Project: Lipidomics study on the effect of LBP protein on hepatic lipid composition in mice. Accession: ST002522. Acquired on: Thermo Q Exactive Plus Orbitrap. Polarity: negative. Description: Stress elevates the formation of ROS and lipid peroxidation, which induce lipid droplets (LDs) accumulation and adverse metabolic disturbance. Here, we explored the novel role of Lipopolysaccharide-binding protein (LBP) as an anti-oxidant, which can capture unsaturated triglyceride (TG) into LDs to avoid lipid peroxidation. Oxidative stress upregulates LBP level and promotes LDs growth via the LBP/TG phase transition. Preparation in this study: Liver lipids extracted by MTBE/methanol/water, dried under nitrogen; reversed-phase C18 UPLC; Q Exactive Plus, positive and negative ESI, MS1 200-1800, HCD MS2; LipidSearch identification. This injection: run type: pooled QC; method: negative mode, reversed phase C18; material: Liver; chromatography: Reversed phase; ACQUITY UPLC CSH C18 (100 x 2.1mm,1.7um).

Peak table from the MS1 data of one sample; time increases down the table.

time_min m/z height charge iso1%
1.24 307.1914 9.4e4 - -
1.24 329.1758 9.3e4 - -
1.24 377.1373 9.1e4 - -
1.24 526.3203 8.1e4 - -
1.26 431.1839 5.1e5 1 24
1.26 474.1978 4.9e5 - -
1.26 257.1756 3.5e5 1 13
1.26 371.2437 3.0e5 1 23
1.26 220.1464 1.4e5 - -
1.26 325.0783 9.8e4 - -
1.26 578.3113 9.6e4 - -
1.26 604.3267 8.9e4 - -
1.26 396.9942 8.6e4 - -
1.29 311.2227 1.2e6 1 18
1.29 239.1286 1.2e6 1 15
1.29 243.9678 9.1e5 - -
1.29 335.2227 7.7e5 1 20
1.29 236.1051 5.9e5 1 13
1.29 408.2217 3.5e5 - -
1.29 221.1543 3.3e5 1 20
1.29 511.2144 2.7e5 1 36
1.29 287.2226 2.1e5 - -
1.29 297.1528 1.7e5 - -
1.29 588.1761 1.5e5 1 42
1.29 426.1922 1.5e5 - -
1.29 445.2960 1.4e5 - -
1.29 475.2107 1.3e5 - -
1.29 358.2056 1.1e5 - -
1.29 473.3271 1.0e5 - -
1.29 281.1757 9.7e4 - -
1.29 495.3328 8.5e4 - -
1.29 243.1964 8.2e4 - -
1.29 372.1847 8.1e4 - -
1.31 384.2214 5.6e5 1 27
1.31 309.2071 5.0e5 1 16
1.31 397.2228 2.8e5 1 22
1.31 213.1492 2.4e5 - -
1.31 309.1720 1.8e5 - -
1.31 664.0658 1.5e5 - -
1.31 286.9630 1.3e5 - -
1.31 517.3173 1.3e5 1 50
1.31 363.2435 1.0e5 - -
1.31 397.2001 1.0e5 - -
1.31 516.2733 9.6e4 - -
1.31 303.1964 8.9e4 - -
1.33 356.9141 1.2e5 1 33
1.33 381.2265 9.2e4 - -
1.33 483.2957 9.0e4 - -
1.36 311.1686 8.7e5 1 17
1.36 556.2741 1.5e5 - -
1.38 610.3159 6.2e5 1 38
1.38 249.1494 1.5e5 - -
1.40 421.2261 2.1e5 1 33
1.42 586.3158 1.5e6 1 35
1.42 434.2370 8.9e5 1 30
1.42 265.1233 7.3e5 1 21
1.42 555.2731 4.0e5 - -
1.42 432.2211 3.7e5 1 28
1.42 279.1963 2.9e5 - -
1.42 595.2899 1.6e5 - -
1.42 277.1808 8.6e4 - -
1.44 522.2625 1.2e6 1 31
1.44 239.1650 8.1e5 1 14
1.44 360.2213 6.1e5 - -
1.44 269.2121 3.5e5 1 17
1.44 536.2993 3.5e5 - -
1.44 339.2540 2.2e5 - -
1.44 324.2001 1.6e5 - -
1.44 389.2696 1.2e5 - -
1.44 261.9785 9.6e4 - -
1.44 271.1914 8.2e4 - -
1.47 315.2539 1.2e6 1 21
1.47 317.2120 1.2e6 1 24
1.47 285.2070 1.1e6 1 15
1.47 363.2545 5.2e5 - -
1.47 531.2727 4.1e5 - -
1.47 215.1648 3.8e5 - -
1.47 359.2228 3.3e5 - -
1.47 456.1875 2.6e5 - -
1.47 447.3116 2.0e5 1 32
1.47 477.2494 1.8e5 - -
1.47 502.2939 1.7e5 - -
1.47 481.2574 1.6e5 - -
1.47 269.1757 1.3e5 - -
1.47 319.1539 1.3e5 - -
1.47 630.3044 1.2e5 - -
1.47 454.2245 1.1e5 - -
1.47 485.3295 1.1e5 - -
1.49 391.2854 9.5e5 1 27
1.49 696.2925 9.3e5 1 35
1.49 483.3123 3.9e5 - -
1.49 437.2906 3.5e5 - -
1.49 315.1962 2.1e5 - -
1.49 603.3060 1.6e5 - -
1.49 362.1207 9.9e4 - -
1.51 1179.6637 1.5e6 1 72
1.51 680.3179 8.8e5 1 37
1.51 341.2121 5.3e5 - -
1.51 233.1544 3.8e5 - -
1.54 592.2663 1.2e6 1 41
1.54 686.3320 6.8e5 1 32
1.54 608.2400 6.8e5 1 32
1.54 341.1792 5.3e5 - -
1.54 653.3016 3.5e5 1 46
1.56 283.1912 6.4e5 - -
1.56 241.1807 5.3e5 - -
1.56 672.2922 4.3e5 - -
1.58 768.3483 1.4e6 1 43
1.58 524.4933 4.2e5 - -
1.60 395.1531 4.8e5 - -
1.60 704.3418 3.8e5 - -
1.65 745.3524 4.6e5 - -
1.65 340.2030 4.0e5 - -
1.65 328.2364 3.5e5 - -
1.67 279.2328 1.4e6 - -
1.67 297.2433 8.0e5 - -
1.67 447.2515 6.6e5 - -
1.67 552.2731 6.5e5 - -
1.67 608.3566 4.2e5 - -
1.67 662.3326 3.5e5 - -
1.67 554.3032 2.7e5 - -
1.69 568.2666 9.9e5 1 35
1.69 267.1966 9.2e5 - -
1.69 440.2447 8.1e5 - -
1.69 304.2361 3.2e5 - -
1.69 564.5714 3.0e5 - -
1.71 528.2731 1.2e6 1 28
1.71 744.3488 1.1e6 - -
1.71 567.3390 1.1e6 - -
1.71 995.6117 1.1e6 1 56
1.71 564.2785 8.3e5 - -
1.71 977.5651 8.0e5 1 61
1.71 576.2039 7.0e5 - -
1.71 345.2435 6.4e5 - -
1.71 500.4808 3.4e5 - -
1.74 355.1948 9.9e5 1 26
1.74 414.2653 6.3e5 - -
1.74 648.2926 3.5e5 - -
1.74 559.3042 2.3e5 - -
1.76 720.3473 4.1e5 - -
1.76 480.2734 3.7e5 - -
1.78 321.2434 4.0e5 - -
1.78 525.3655 2.9e5 - -
1.78 340.2492 2.9e5 - -
1.78 506.2888 2.3e5 - -
1.78 341.2124 1.9e5 - -
1.78 953.5644 1.7e5 - -
1.80 544.2661 7.5e5 - -
1.80 334.2389 2.6e5 - -
1.80 372.2549 2.4e5 - -
1.80 415.2690 2.2e5 - -
1.80 397.1683 1.6e5 - -
1.82 552.3313 1.1e6 1 37
1.82 438.2627 9.0e5 1 23
1.82 390.2652 6.9e5 - -
1.82 243.1963 4.6e5 - -
1.82 489.2778 3.5e5 - -
1.82 490.2954 3.5e5 - -
1.82 535.3047 3.2e5 - -
1.82 401.1421 2.0e5 - -
1.82 294.1790 1.8e5 - -
1.82 403.1393 1.7e5 - -
1.82 398.2001 1.7e5 - -
1.82 357.0553 1.4e5 - -
1.82 215.1283 1.2e5 - -
1.87 289.0677 1.5e5 - -
1.87 314.2418 1.5e5 - -
1.87 347.2592 1.4e5 - -
1.89 384.2546 8.0e5 1 27
1.89 423.2521 5.0e5 - -
1.89 428.2813 4.2e5 - -
1.89 416.2799 2.4e5 - -
1.91 616.3635 1.1e6 1 36
1.91 369.3121 1.1e6 1 25
1.91 383.3278 4.5e5 - -
1.91 277.0735 2.9e5 - -
1.91 997.6264 2.6e5 - -
1.91 354.2649 1.7e5 - -
1.91 367.1052 1.6e5 - -
1.91 512.2697 1.3e5 - -
1.93 464.2786 1.0e6 1 30
1.93 539.2500 9.1e5 - -
1.93 1059.6646 7.2e5 1 47
1.93 971.6119 5.4e5 1 52
1.93 392.2921 4.7e5 - -
1.93 409.3436 3.8e5 - -
1.93 431.2651 3.4e5 - -
1.93 532.2993 2.8e5 - -
1.93 348.2541 2.7e5 - -
1.93 432.2572 2.3e5 - -
1.96 269.2121 1.2e6 - -
1.96 530.3023 9.5e5 - -
1.96 540.4062 5.8e5 - -
1.96 449.2706 5.4e5 - -
1.96 541.3725 5.4e5 - -
1.96 404.2805 4.9e5 - -
1.96 310.2388 4.6e5 - -
1.96 540.1144 4.5e5 - -
1.96 654.3081 3.2e5 - -
1.96 391.2285 1.4e5 - -
